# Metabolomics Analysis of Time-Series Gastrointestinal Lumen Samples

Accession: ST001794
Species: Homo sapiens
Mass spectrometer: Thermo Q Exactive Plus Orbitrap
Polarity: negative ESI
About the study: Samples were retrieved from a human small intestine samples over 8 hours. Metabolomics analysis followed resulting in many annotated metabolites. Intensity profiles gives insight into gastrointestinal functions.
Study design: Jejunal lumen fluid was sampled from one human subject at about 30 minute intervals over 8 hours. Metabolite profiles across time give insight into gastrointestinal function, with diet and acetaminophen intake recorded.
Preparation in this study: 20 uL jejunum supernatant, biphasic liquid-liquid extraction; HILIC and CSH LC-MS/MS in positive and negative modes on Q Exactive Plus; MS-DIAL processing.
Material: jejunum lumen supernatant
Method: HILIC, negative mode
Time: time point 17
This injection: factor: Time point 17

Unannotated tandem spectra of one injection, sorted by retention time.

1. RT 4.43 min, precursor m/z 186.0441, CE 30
m/z	RA
186.0440	100
114.0227	31
71.0123	2
99.9239	2

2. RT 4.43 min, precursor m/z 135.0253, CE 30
m/z	RA
115.0190	100
89.9773	6

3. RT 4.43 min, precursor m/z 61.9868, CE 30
m/z	RA
61.9868	100

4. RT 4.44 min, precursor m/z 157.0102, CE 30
m/z	RA
89.0228	100
100.9245	12
99.9244	3

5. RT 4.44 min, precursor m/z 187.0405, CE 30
m/z	RA
187.0403	100
115.0191	33
71.0122	2

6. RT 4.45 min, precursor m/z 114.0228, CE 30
m/z	RA
114.0224	100
111.3949	9
82.4417	9
88.1399	9
92.3767	9

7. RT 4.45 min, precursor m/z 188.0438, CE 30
m/z	RA
188.0439	100
116.0223	14
115.0191	13
99.9242	10
115.9189	6
116.9267	5
100.9319	2
141.8663	1
142.9420	1
116.9423	1
92.0048	1

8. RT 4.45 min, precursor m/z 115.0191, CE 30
m/z	RA
115.0192	100
80.7293	2
99.2245	2
65.5997	2

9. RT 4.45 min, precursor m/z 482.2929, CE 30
m/z	RA
482.2927	100
203.8200	1
446.2910	1

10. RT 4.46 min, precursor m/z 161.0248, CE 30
m/z	RA
153.9571	100
142.9232	92

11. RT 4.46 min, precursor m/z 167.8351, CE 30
m/z	RA
132.8662	100
167.8350	19

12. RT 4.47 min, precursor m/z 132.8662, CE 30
m/z	RA
132.8662	100
74.6848	1
68.7137	1
67.9844	1
55.0128	1
